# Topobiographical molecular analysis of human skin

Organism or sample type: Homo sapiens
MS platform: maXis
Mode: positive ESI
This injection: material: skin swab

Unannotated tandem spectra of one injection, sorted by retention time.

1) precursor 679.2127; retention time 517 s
365.134 : 100%; 337.103 : 46%; 366.136 : 17%; 338.106 : 9%; 339.112 : 6%; 677.466 : 6%; 676.514 : 5%; 614.470 : 4%; 221.004 : 4%; 338.343 : 4%

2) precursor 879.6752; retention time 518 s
451.352 : 100%; 469.362 : 38%; 452.355 : 31%; 470.365 : 20%; 533.383 : 8%; 451.174 : 7%; 761.525 : 7%; 877.633 : 7%; 117.088 : 6%; 259.100 : 6%

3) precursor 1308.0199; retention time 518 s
879.718 : 100%; 451.352 : 91%; 880.725 : 53%; 469.363 : 45%; 452.356 : 31%; 881.723 : 26%; 470.365 : 18%; 430.375 : 9%; 429.372 : 8%; 453.361 : 6%

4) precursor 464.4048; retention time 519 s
447.402 : 100%; 448.407 : 30%; 133.086 : 21%; 195.120 : 13%; 141.160 : 10%; 447.529 : 9%; 193.123 : 7%; 89.056 : 7%; 247.826 : 7%; 378.184 : 7%

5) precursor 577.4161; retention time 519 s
568.927 : 100%; 337.101 : 78%; 569.438 : 51%; 365.136 : 43%; 569.928 : 43%; 261.104 : 39%; 298.734 : 34%; 231.195 : 33%; 536.582 : 32%; 173.152 : 25%

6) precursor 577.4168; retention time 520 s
568.933 : 100%; 569.433 : 94%; 173.152 : 41%; 337.100 : 30%; 569.939 : 30%; 571.410 : 28%; 115.110 : 26%; 338.112 : 25%; 175.130 : 20%; 570.432 : 19%

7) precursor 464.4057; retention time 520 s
447.403 : 100%; 448.405 : 41%; 133.085 : 28%; 195.119 : 18%; 177.110 : 13%; 255.268 : 12%; 445.364 : 11%; 461.344 : 10%; 341.341 : 9%; 123.942 : 8%

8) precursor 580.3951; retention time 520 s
577.948 : 100%; 577.446 : 67%; 568.930 : 52%; 578.449 : 49%; 569.435 : 45%; 173.153 : 24%; 115.110 : 21%; 569.924 : 17%; 571.411 : 17%; 233.180 : 16%

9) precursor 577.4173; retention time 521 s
568.930 : 100%; 569.435 : 76%; 173.151 : 41%; 571.912 : 24%; 298.737 : 20%; 337.100 : 19%; 569.933 : 17%; 571.415 : 17%; 115.111 : 17%; 117.089 : 17%

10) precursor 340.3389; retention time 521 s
338.105 : 100%; 163.074 : 62%; 105.031 : 20%; 107.966 : 15%; 112.080 : 13%; 338.337 : 12%; 106.035 : 12%; 130.158 : 11%; 268.839 : 11%; 168.975 : 10%

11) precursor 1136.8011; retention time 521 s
231.192 : 100%; 233.175 : 89%; 722.593 : 76%; 106.035 : 74%; 132.984 : 71%; 521.391 : 63%; 719.470 : 58%; 1134.798 : 58%; 115.110 : 55%; 365.145 : 55%

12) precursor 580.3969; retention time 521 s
577.946 : 100%; 577.446 : 63%; 569.436 : 53%; 569.937 : 46%; 578.448 : 45%; 568.931 : 28%; 173.151 : 26%; 115.110 : 25%; 571.408 : 22%; 231.190 : 17%

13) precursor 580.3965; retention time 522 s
577.949 : 100%; 577.444 : 67%; 578.450 : 47%; 569.435 : 45%; 568.933 : 36%; 571.410 : 25%; 569.935 : 24%; 173.153 : 18%; 571.909 : 12%; 115.110 : 11%

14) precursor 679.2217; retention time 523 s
365.134 : 100%; 337.102 : 55%; 366.136 : 22%; 338.111 : 9%; 367.143 : 6%; 677.507 : 4%; 271.253 : 4%; 664.452 : 4%; 227.165 : 4%; 120.977 : 4%

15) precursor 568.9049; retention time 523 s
173.153 : 100%; 232.195 : 71%; 299.244 : 62%; 233.174 : 60%; 298.738 : 52%; 214.154 : 45%; 552.498 : 45%; 301.217 : 40%; 159.139 : 38%; 394.802 : 38%

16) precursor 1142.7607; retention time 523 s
1138.871 : 100%; 1137.867 : 70%; 1139.853 : 32%; 337.106 : 28%; 173.080 : 25%; 289.244 : 22%; 491.241 : 22%; 1140.865 : 21%; 508.232 : 20%; 697.561 : 20%

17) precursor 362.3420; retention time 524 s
163.073 : 100%; 105.032 : 38%; 164.078 : 16%; 345.331 : 12%; 117.090 : 7%; 243.096 : 6%; 106.036 : 6%; 163.129 : 5%; 162.193 : 4%; 350.069 : 4%

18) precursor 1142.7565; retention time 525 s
1138.872 : 100%; 365.132 : 89%; 1140.816 : 62%; 337.100 : 56%; 340.336 : 51%; 383.226 : 51%; 407.324 : 51%; 1139.862 : 51%; 174.154 : 44%; 549.437 : 44%

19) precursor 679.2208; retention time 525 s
365.135 : 100%; 337.105 : 49%; 366.137 : 20%; 338.107 : 13%; 261.105 : 4%; 367.140 : 4%; 237.118 : 4%; 164.080 : 4%; 339.111 : 4%; 177.116 : 3%

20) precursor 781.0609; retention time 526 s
365.134 : 100%; 337.103 : 18%; 338.106 : 17%; 366.135 : 11%; 465.368 : 11%; 173.156 : 10%; 175.136 : 9%; 778.758 : 7%; 163.073 : 7%; 533.403 : 7%

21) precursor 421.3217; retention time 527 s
217.155 : 100%; 337.103 : 26%; 365.127 : 25%; 167.032 : 18%; 116.051 : 18%; 218.164 : 17%; 149.023 : 17%; 231.170 : 17%; 141.108 : 13%; 215.179 : 11%

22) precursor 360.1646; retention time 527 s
163.074 : 100%; 105.032 : 35%; 164.078 : 10%; 145.061 : 3%; 107.969 : 2%; 317.135 : 2%; 91.054 : 2%; 135.919 : 2%; 201.165 : 2%; 165.086 : 2%

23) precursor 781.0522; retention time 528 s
365.135 : 100%; 337.103 : 61%; 283.262 : 17%; 366.140 : 16%; 338.109 : 16%; 778.667 : 12%; 467.380 : 10%; 233.172 : 9%; 163.072 : 9%; 360.174 : 9%

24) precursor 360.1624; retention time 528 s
163.074 : 100%; 105.032 : 47%; 164.076 : 15%; 158.961 : 6%; 195.880 : 3%; 165.081 : 3%; 162.890 : 3%; 117.053 : 3%; 307.195 : 3%; 116.047 : 3%

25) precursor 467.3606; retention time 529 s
465.368 : 100%; 217.079 : 24%; 403.176 : 19%; 237.222 : 18%; 427.276 : 18%; 135.005 : 17%; 217.059 : 17%; 149.027 : 16%; 164.080 : 16%; 269.246 : 16%

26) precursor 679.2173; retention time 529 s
365.136 : 100%; 337.102 : 50%; 366.136 : 21%; 338.107 : 12%; 261.107 : 9%; 677.457 : 5%; 676.490 : 4%; 339.105 : 4%; 677.501 : 4%; 367.140 : 3%

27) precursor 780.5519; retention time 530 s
365.136 : 100%; 337.104 : 34%; 366.136 : 28%; 283.261 : 25%; 465.373 : 19%; 778.674 : 15%; 173.152 : 15%; 284.268 : 12%; 773.075 : 10%; 764.585 : 9%

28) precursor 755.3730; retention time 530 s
337.103 : 100%; 338.109 : 27%; 365.132 : 13%; 243.179 : 7%; 161.096 : 7%; 211.159 : 6%; 230.114 : 6%; 330.736 : 6%; 185.156 : 5%; 213.160 : 5%

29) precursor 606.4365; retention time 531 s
597.952 : 100%; 598.460 : 97%; 598.961 : 47%; 365.134 : 41%; 173.152 : 40%; 289.234 : 30%; 599.458 : 27%; 265.149 : 25%; 356.784 : 23%; 175.132 : 21%

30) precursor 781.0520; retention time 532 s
365.135 : 100%; 366.142 : 19%; 283.265 : 13%; 173.151 : 10%; 337.104 : 9%; 778.684 : 8%; 117.086 : 8%; 471.338 : 7%; 441.291 : 7%; 233.175 : 6%

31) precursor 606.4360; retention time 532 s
597.954 : 100%; 598.455 : 85%; 598.959 : 44%; 173.151 : 35%; 365.133 : 35%; 599.455 : 29%; 115.113 : 24%; 117.090 : 24%; 233.177 : 23%; 600.429 : 21%

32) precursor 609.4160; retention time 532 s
606.968 : 100%; 606.467 : 89%; 607.473 : 47%; 423.358 : 36%; 597.955 : 28%; 598.460 : 24%; 173.153 : 19%; 424.363 : 14%; 598.953 : 13%; 600.428 : 12%

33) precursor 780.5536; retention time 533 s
365.134 : 100%; 366.138 : 19%; 283.261 : 14%; 778.683 : 14%; 173.152 : 12%; 117.088 : 9%; 441.302 : 7%; 778.649 : 7%; 715.354 : 7%; 175.140 : 6%

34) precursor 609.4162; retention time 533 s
606.968 : 100%; 606.468 : 83%; 607.470 : 50%; 598.456 : 35%; 597.953 : 26%; 173.152 : 17%; 598.956 : 15%; 115.110 : 11%; 269.718 : 9%; 600.433 : 8%

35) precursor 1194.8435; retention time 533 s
365.129 : 100%; 743.560 : 72%; 881.254 : 72%; 659.470 : 70%; 174.157 : 62%; 366.148 : 57%; 445.206 : 57%; 314.250 : 55%; 281.106 : 52%; 523.377 : 52%

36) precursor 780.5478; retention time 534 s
365.135 : 100%; 337.105 : 17%; 283.262 : 14%; 366.135 : 14%; 233.170 : 10%; 778.693 : 10%; 173.152 : 8%; 175.137 : 8%; 772.580 : 7%; 163.072 : 6%

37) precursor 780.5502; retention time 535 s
365.134 : 100%; 337.106 : 29%; 283.261 : 21%; 366.137 : 21%; 173.153 : 18%; 778.666 : 12%; 338.112 : 9%; 778.535 : 8%; 284.267 : 7%; 115.107 : 6%

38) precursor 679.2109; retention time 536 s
365.133 : 100%; 337.104 : 43%; 366.137 : 25%; 663.447 : 18%; 338.109 : 14%; 261.109 : 13%; 664.449 : 11%; 383.137 : 11%; 439.202 : 9%; 495.260 : 8%

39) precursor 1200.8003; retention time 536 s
1196.915 : 100%; 1195.905 : 96%; 1197.904 : 66%; 365.132 : 41%; 1198.916 : 38%; 427.078 : 28%; 117.094 : 26%; 147.115 : 26%; 758.575 : 26%; 435.812 : 24%

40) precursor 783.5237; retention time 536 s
365.133 : 100%; 780.594 : 45%; 781.095 : 43%; 781.594 : 23%; 337.101 : 14%; 366.136 : 13%; 441.297 : 10%; 611.419 : 9%; 338.102 : 7%; 466.365 : 7%

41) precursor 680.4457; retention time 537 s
365.135 : 100%; 337.102 : 33%; 663.453 : 32%; 366.139 : 29%; 338.108 : 23%; 664.454 : 19%; 327.075 : 11%; 383.142 : 11%; 607.395 : 10%; 439.201 : 10%

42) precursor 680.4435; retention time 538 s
365.133 : 100%; 337.104 : 45%; 663.451 : 24%; 366.138 : 23%; 338.109 : 20%; 383.138 : 10%; 664.459 : 9%; 439.199 : 7%; 607.400 : 6%; 495.264 : 5%

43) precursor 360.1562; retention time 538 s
163.074 : 100%; 105.032 : 28%; 164.077 : 10%; 165.082 : 4%; 106.036 : 4%; 222.971 : 2%; 177.086 : 2%

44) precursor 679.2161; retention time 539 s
365.134 : 100%; 337.102 : 46%; 366.136 : 21%; 663.452 : 19%; 338.104 : 14%; 327.077 : 9%; 664.453 : 7%; 261.108 : 5%; 665.453 : 5%; 141.112 : 4%

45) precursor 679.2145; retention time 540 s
365.134 : 100%; 337.103 : 64%; 366.135 : 27%; 663.454 : 20%; 338.106 : 16%; 439.199 : 10%; 664.459 : 8%; 383.140 : 5%; 495.265 : 4%; 367.142 : 4%

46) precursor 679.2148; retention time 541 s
365.134 : 100%; 337.103 : 65%; 366.135 : 25%; 663.455 : 17%; 664.453 : 13%; 338.107 : 10%; 383.138 : 7%; 439.198 : 6%; 665.452 : 4%; 327.077 : 4%

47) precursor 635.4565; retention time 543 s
626.975 : 100%; 627.475 : 52%; 173.154 : 45%; 365.132 : 32%; 115.110 : 28%; 117.087 : 25%; 502.377 : 25%; 627.971 : 25%; 628.482 : 23%; 233.174 : 21%

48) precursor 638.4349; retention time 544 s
635.488 : 100%; 635.990 : 69%; 636.491 : 27%; 627.474 : 16%; 117.090 : 15%; 626.975 : 13%; 115.107 : 9%; 173.151 : 8%; 291.216 : 7%; 243.180 : 6%

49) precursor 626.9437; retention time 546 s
173.151 : 100%; 231.192 : 59%; 327.757 : 57%; 299.246 : 54%; 298.732 : 50%; 117.088 : 49%; 175.129 : 44%; 233.169 : 43%; 269.715 : 42%; 115.111 : 41%

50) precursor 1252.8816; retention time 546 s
117.090 : 100%; 173.152 : 81%; 361.305 : 72%; 501.384 : 72%; 115.112 : 67%; 365.136 : 64%; 159.136 : 61%; 331.220 : 61%; 905.658 : 61%; 225.884 : 58%

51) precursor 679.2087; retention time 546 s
365.133 : 100%; 337.102 : 55%; 366.135 : 34%; 338.107 : 18%; 439.194 : 7%; 640.446 : 6%; 173.152 : 5%; 327.073 : 5%; 365.193 : 5%; 664.466 : 4%

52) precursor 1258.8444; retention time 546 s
1254.964 : 100%; 365.129 : 53%; 1254.938 : 43%; 1255.940 : 40%; 640.960 : 35%; 1253.962 : 34%; 354.925 : 32%; 692.356 : 32%; 312.886 : 31%; 664.928 : 31%

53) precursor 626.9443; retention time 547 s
173.152 : 100%; 269.715 : 38%; 298.741 : 38%; 231.192 : 36%; 117.090 : 35%; 327.758 : 35%; 115.110 : 34%; 270.218 : 32%; 330.737 : 25%; 336.763 : 24%

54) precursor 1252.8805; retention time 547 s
115.111 : 100%; 117.091 : 95%; 144.092 : 70%; 365.139 : 68%; 272.157 : 65%; 115.072 : 62%; 217.073 : 62%; 245.057 : 62%; 97.100 : 59%; 111.118 : 59%

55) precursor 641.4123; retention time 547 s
638.467 : 100%; 637.966 : 97%; 638.968 : 54%; 639.469 : 26%; 629.450 : 11%; 629.958 : 10%; 365.131 : 8%; 173.153 : 6%; 115.110 : 5%; 185.133 : 5%

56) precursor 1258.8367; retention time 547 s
1254.972 : 100%; 1253.931 : 69%; 1256.955 : 54%; 309.278 : 43%; 561.433 : 35%; 507.362 : 34%; 515.297 : 34%; 735.551 : 32%; 1255.957 : 32%; 137.129 : 31%

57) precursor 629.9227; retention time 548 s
627.473 : 100%; 626.975 : 84%; 173.151 : 66%; 231.194 : 50%; 298.738 : 34%; 233.171 : 33%; 115.111 : 26%; 627.984 : 25%; 214.152 : 23%; 301.210 : 21%

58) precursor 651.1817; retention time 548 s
337.103 : 100%; 338.106 : 23%; 365.133 : 12%; 648.429 : 7%; 339.108 : 6%; 573.438 : 4%; 273.182 : 4%; 301.230 : 4%; 208.928 : 4%; 233.076 : 4%

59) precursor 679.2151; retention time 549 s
365.134 : 100%; 337.102 : 48%; 366.138 : 15%; 338.109 : 6%; 173.156 : 5%; 367.136 : 4%; 663.442 : 3%; 664.448 : 3%; 439.199 : 3%; 327.077 : 3%

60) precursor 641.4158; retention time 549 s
638.470 : 100%; 637.967 : 87%; 638.972 : 52%; 173.153 : 18%; 639.471 : 16%; 115.109 : 12%; 365.134 : 11%; 629.458 : 7%; 231.195 : 6%; 629.951 : 5%

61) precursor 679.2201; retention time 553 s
365.134 : 100%; 337.104 : 48%; 366.137 : 18%; 338.106 : 7%; 367.142 : 7%; 663.452 : 3%; 383.137 : 2%; 677.455 : 2%; 676.585 : 2%; 338.234 : 2%

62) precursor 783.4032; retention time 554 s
337.103 : 100%; 338.106 : 21%; 365.135 : 17%; 366.143 : 12%; 780.662 : 9%; 780.572 : 7%; 141.111 : 7%; 174.159 : 6%; 772.080 : 6%; 111.080 : 6%

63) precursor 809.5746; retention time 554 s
365.134 : 100%; 366.140 : 19%; 337.108 : 10%; 163.075 : 7%; 173.152 : 6%; 806.176 : 6%; 338.108 : 5%; 343.147 : 5%; 115.074 : 5%; 533.463 : 5%

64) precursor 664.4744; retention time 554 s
655.997 : 100%; 656.488 : 72%; 658.966 : 69%; 365.134 : 68%; 117.088 : 65%; 231.195 : 58%; 337.105 : 56%; 662.519 : 56%; 657.004 : 54%; 261.107 : 51%

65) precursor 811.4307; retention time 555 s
365.134 : 100%; 366.139 : 43%; 269.720 : 11%; 337.104 : 10%; 537.498 : 10%; 561.453 : 10%; 371.248 : 10%; 506.342 : 10%; 141.108 : 10%; 469.352 : 10%

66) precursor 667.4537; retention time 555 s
665.011 : 100%; 664.513 : 96%; 665.515 : 58%; 175.134 : 22%; 656.502 : 17%; 173.150 : 16%; 365.132 : 16%; 231.189 : 15%; 619.430 : 14%; 658.476 : 14%

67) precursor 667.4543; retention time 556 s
665.011 : 100%; 664.513 : 96%; 665.512 : 42%; 173.152 : 26%; 656.497 : 17%; 115.110 : 12%; 117.090 : 11%; 655.993 : 11%; 299.244 : 6%; 231.193 : 5%

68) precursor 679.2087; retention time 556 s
365.134 : 100%; 337.104 : 48%; 366.138 : 17%; 338.108 : 9%; 367.146 : 7%; 383.137 : 4%; 105.031 : 4%; 677.462 : 4%; 210.115 : 3%; 675.481 : 3%

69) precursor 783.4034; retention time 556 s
337.104 : 100%; 338.108 : 28%; 465.364 : 16%; 365.141 : 15%; 561.451 : 14%; 109.099 : 12%; 781.881 : 11%; 339.112 : 9%; 241.198 : 9%; 347.211 : 9%

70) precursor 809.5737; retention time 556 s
365.136 : 100%; 366.137 : 19%; 337.105 : 13%; 495.383 : 6%; 233.179 : 6%; 806.717 : 5%; 173.152 : 5%; 465.374 : 4%; 413.260 : 4%; 537.479 : 4%

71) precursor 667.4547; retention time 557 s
664.511 : 100%; 665.013 : 85%; 665.515 : 36%; 656.498 : 15%; 655.996 : 10%; 656.996 : 8%; 173.153 : 8%; 658.481 : 6%; 175.132 : 6%; 231.194 : 6%

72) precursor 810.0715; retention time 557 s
365.135 : 100%; 366.139 : 15%; 337.106 : 15%; 360.180 : 11%; 465.364 : 8%; 289.237 : 7%; 173.152 : 6%; 808.509 : 6%; 367.142 : 5%; 338.111 : 5%

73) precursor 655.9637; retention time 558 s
173.151 : 100%; 337.102 : 77%; 338.106 : 50%; 339.109 : 32%; 653.528 : 24%; 298.737 : 22%; 653.022 : 22%; 291.218 : 20%; 117.089 : 19%; 328.262 : 19%

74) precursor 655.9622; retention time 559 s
173.152 : 100%; 337.100 : 90%; 115.111 : 72%; 231.194 : 71%; 298.739 : 62%; 338.107 : 53%; 301.216 : 37%; 327.757 : 36%; 653.528 : 34%; 243.174 : 32%

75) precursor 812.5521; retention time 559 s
365.135 : 100%; 366.140 : 49%; 809.615 : 46%; 810.115 : 32%; 499.343 : 30%; 810.613 : 30%; 337.102 : 24%; 500.342 : 15%; 646.538 : 11%; 159.134 : 10%

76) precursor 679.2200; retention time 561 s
365.134 : 100%; 337.103 : 48%; 366.137 : 26%; 338.107 : 10%; 367.139 : 6%; 255.230 : 3%; 141.111 : 3%; 677.535 : 3%; 243.098 : 3%; 663.460 : 2%

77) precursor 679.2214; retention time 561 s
365.135 : 100%; 337.103 : 48%; 366.139 : 25%; 338.104 : 12%; 255.231 : 8%; 367.141 : 3%; 677.466 : 3%; 256.229 : 2%

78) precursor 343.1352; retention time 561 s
163.075 : 100%; 105.033 : 42%; 164.079 : 21%; 261.111 : 14%; 178.117 : 10%; 82.959 : 9%; 242.073 : 9%; 106.035 : 8%; 91.054 : 8%; 148.961 : 8%

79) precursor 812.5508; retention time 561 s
810.118 : 100%; 809.616 : 93%; 365.135 : 57%; 810.618 : 32%; 173.151 : 22%; 337.105 : 20%; 499.373 : 18%; 499.345 : 16%; 115.111 : 14%; 117.091 : 13%

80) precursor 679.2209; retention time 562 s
365.134 : 100%; 337.103 : 50%; 366.138 : 24%; 338.108 : 9%; 367.142 : 8%; 255.228 : 7%; 339.108 : 2%

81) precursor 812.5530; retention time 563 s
810.115 : 100%; 365.135 : 79%; 809.617 : 75%; 810.617 : 56%; 173.152 : 30%; 337.102 : 26%; 115.111 : 20%; 561.440 : 19%; 366.135 : 15%; 810.900 : 14%

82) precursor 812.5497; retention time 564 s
365.134 : 100%; 810.115 : 40%; 366.139 : 36%; 809.613 : 34%; 810.615 : 27%; 173.150 : 9%; 115.110 : 8%; 469.326 : 7%; 231.191 : 7%; 561.446 : 6%

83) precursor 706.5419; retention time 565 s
365.134 : 100%; 366.135 : 34%; 261.112 : 14%; 163.072 : 7%; 367.138 : 5%; 703.522 : 5%; 689.549 : 4%; 323.293 : 4%; 337.105 : 4%; 706.537 : 3%

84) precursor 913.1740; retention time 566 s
365.133 : 100%; 309.276 : 87%; 337.098 : 87%; 323.292 : 78%; 117.085 : 64%; 173.149 : 63%; 910.658 : 58%; 909.712 : 54%; 911.227 : 45%; 407.320 : 42%

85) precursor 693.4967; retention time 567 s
381.114 : 100%; 173.145 : 98%; 255.232 : 91%; 365.132 : 84%; 690.534 : 82%; 119.092 : 73%; 685.522 : 71%; 117.088 : 60%; 357.281 : 60%; 414.825 : 60%

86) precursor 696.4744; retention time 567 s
694.030 : 100%; 693.527 : 88%; 694.532 : 45%; 685.516 : 20%; 115.110 : 18%; 685.006 : 16%; 694.665 : 15%; 337.103 : 14%; 693.214 : 11%; 694.932 : 11%

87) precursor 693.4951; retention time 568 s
685.014 : 100%; 115.112 : 79%; 173.152 : 60%; 690.512 : 56%; 691.551 : 49%; 686.010 : 45%; 261.109 : 44%; 117.087 : 43%; 691.496 : 40%; 295.263 : 35%

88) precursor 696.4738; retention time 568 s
694.030 : 100%; 693.528 : 80%; 694.533 : 36%; 685.524 : 23%; 115.110 : 17%; 117.089 : 16%; 173.152 : 15%; 686.013 : 14%; 233.173 : 11%; 605.383 : 7%

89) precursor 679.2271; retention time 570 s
365.135 : 100%; 337.103 : 65%; 366.138 : 25%; 338.107 : 16%; 339.113 : 6%; 379.244 : 4%; 214.162 : 4%; 677.517 : 4%; 115.109 : 4%; 664.458 : 4%

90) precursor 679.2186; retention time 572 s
365.133 : 100%; 337.103 : 41%; 366.138 : 18%; 338.104 : 9%; 233.076 : 3%; 339.112 : 3%; 253.077 : 2%; 367.141 : 2%; 675.543 : 2%; 113.112 : 2%

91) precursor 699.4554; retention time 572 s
696.511 : 100%; 696.008 : 61%; 697.011 : 47%; 697.513 : 21%; 115.111 : 6%; 173.153 : 4%; 687.998 : 4%; 343.156 : 4%; 231.196 : 3%; 301.717 : 3%

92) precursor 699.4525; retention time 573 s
696.511 : 100%; 696.008 : 98%; 697.013 : 50%; 697.512 : 22%; 173.153 : 6%; 687.492 : 5%; 429.283 : 4%; 115.111 : 4%; 214.154 : 3%; 687.996 : 3%

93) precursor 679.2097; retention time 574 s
365.134 : 100%; 337.103 : 75%; 366.137 : 27%; 338.107 : 21%; 367.137 : 7%; 299.236 : 6%; 323.289 : 5%; 117.096 : 4%; 365.198 : 4%; 466.394 : 4%

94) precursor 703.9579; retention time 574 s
365.135 : 100%; 366.138 : 16%; 163.073 : 10%; 702.187 : 7%; 699.992 : 6%; 337.107 : 4%; 344.156 : 4%; 360.173 : 4%; 700.473 : 3%; 701.195 : 3%

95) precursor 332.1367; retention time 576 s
149.059 : 100%; 105.032 : 23%; 150.060 : 17%; 150.082 : 8%; 261.046 : 8%; 125.094 : 7%; 265.171 : 6%; 330.194 : 6%; 141.087 : 6%; 209.113 : 5%

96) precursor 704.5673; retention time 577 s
365.134 : 100%; 366.138 : 27%; 281.246 : 15%; 163.074 : 14%; 117.089 : 6%; 173.151 : 5%; 343.149 : 5%; 213.186 : 5%; 282.248 : 4%; 301.213 : 4%

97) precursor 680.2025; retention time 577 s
365.135 : 100%; 337.103 : 53%; 366.136 : 23%; 338.106 : 12%; 367.137 : 6%; 678.513 : 4%; 495.269 : 3%; 663.445 : 2%; 231.192 : 2%; 608.401 : 2%

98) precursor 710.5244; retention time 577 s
365.134 : 100%; 366.138 : 38%; 367.140 : 12%; 243.100 : 4%; 708.583 : 4%; 708.514 : 4%; 706.617 : 4%; 587.476 : 4%; 707.544 : 4%; 173.156 : 3%

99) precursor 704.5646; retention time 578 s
365.134 : 100%; 366.138 : 15%; 281.245 : 11%; 163.076 : 9%; 343.155 : 6%; 105.031 : 4%; 587.457 : 4%; 121.101 : 4%; 231.193 : 3%; 99.044 : 3%

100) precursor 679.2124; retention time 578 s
365.134 : 100%; 337.103 : 50%; 366.137 : 33%; 338.106 : 11%; 367.142 : 9%; 340.117 : 4%; 663.449 : 4%; 676.500 : 3%; 335.180 : 3%; 272.197 : 3%

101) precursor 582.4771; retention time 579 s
311.254 : 100%; 312.258 : 29%; 547.467 : 17%; 548.472 : 16%; 267.117 : 8%; 325.270 : 8%; 261.181 : 7%; 579.317 : 7%; 107.965 : 7%; 365.136 : 7%

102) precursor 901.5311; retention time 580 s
337.103 : 100%; 338.107 : 36%; 141.114 : 15%; 332.869 : 14%; 899.201 : 14%; 425.330 : 13%; 261.108 : 13%; 587.457 : 13%; 899.691 : 12%; 252.995 : 10%

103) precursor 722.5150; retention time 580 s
337.101 : 100%; 718.634 : 100%; 719.881 : 91%; 719.618 : 85%; 587.465 : 75%; 588.462 : 75%; 381.104 : 67%; 720.540 : 57%; 233.171 : 54%; 719.521 : 54%

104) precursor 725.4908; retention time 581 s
722.551 : 100%; 723.048 : 98%; 723.559 : 58%; 337.098 : 47%; 173.149 : 34%; 685.415 : 30%; 587.456 : 28%; 365.127 : 25%; 233.168 : 22%; 721.868 : 22%

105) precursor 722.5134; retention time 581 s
381.108 : 100%; 719.873 : 79%; 587.480 : 66%; 173.151 : 62%; 720.208 : 60%; 714.536 : 54%; 720.876 : 52%; 714.033 : 49%; 337.099 : 48%; 231.197 : 45%

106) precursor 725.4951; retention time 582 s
723.052 : 100%; 722.553 : 76%; 723.554 : 48%; 337.102 : 10%; 175.131 : 9%; 173.152 : 8%; 587.463 : 7%; 723.218 : 7%; 327.759 : 6%; 723.143 : 6%

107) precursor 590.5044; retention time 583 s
255.230 : 100%; 256.235 : 32%; 337.105 : 24%; 574.508 : 23%; 227.196 : 17%; 199.167 : 13%; 283.259 : 13%; 228.206 : 12%; 376.314 : 12%; 365.129 : 11%

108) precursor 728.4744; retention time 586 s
725.531 : 100%; 725.027 : 68%; 726.032 : 50%; 726.529 : 30%; 173.152 : 12%; 337.105 : 8%; 231.193 : 7%; 724.560 : 6%; 365.138 : 5%; 233.171 : 4%

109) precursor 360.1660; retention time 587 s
163.074 : 100%; 105.032 : 26%; 164.077 : 15%; 107.965 : 4%; 308.014 : 3%; 135.041 : 2%; 212.212 : 2%; 141.002 : 2%; 147.113 : 2%; 226.943 : 2%

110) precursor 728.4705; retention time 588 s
725.532 : 100%; 726.032 : 69%; 725.027 : 64%; 726.534 : 18%; 173.154 : 10%; 716.506 : 6%; 724.556 : 4%; 337.103 : 4%; 232.194 : 4%; 115.111 : 3%

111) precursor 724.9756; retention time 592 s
722.550 : 100%; 723.053 : 81%; 173.153 : 20%; 233.177 : 13%; 714.037 : 13%; 117.089 : 9%; 115.110 : 8%; 175.131 : 7%; 337.100 : 7%; 289.227 : 5%

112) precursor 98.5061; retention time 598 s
89.505 : 100%; 90.008 : 80%; 88.506 : 70%; 91.506 : 52%

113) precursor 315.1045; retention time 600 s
149.058 : 100%; 105.032 : 13%; 284.918 : 11%; 246.869 : 9%; 147.031 : 9%; 253.001 : 9%; 201.868 : 8%; 264.876 : 8%; 287.993 : 8%; 150.064 : 8%

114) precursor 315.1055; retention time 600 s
149.057 : 100%; 105.033 : 38%; 150.061 : 10%; 151.067 : 8%; 284.921 : 7%; 248.898 : 6%; 311.901 : 6%; 252.887 : 6%; 276.924 : 6%; 275.021 : 5%

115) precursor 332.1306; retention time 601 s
149.058 : 100%; 105.032 : 35%; 150.061 : 15%; 299.104 : 4%; 151.060 : 4%; 230.904 : 4%; 253.118 : 4%; 271.882 : 4%; 153.124 : 3%; 308.873 : 3%
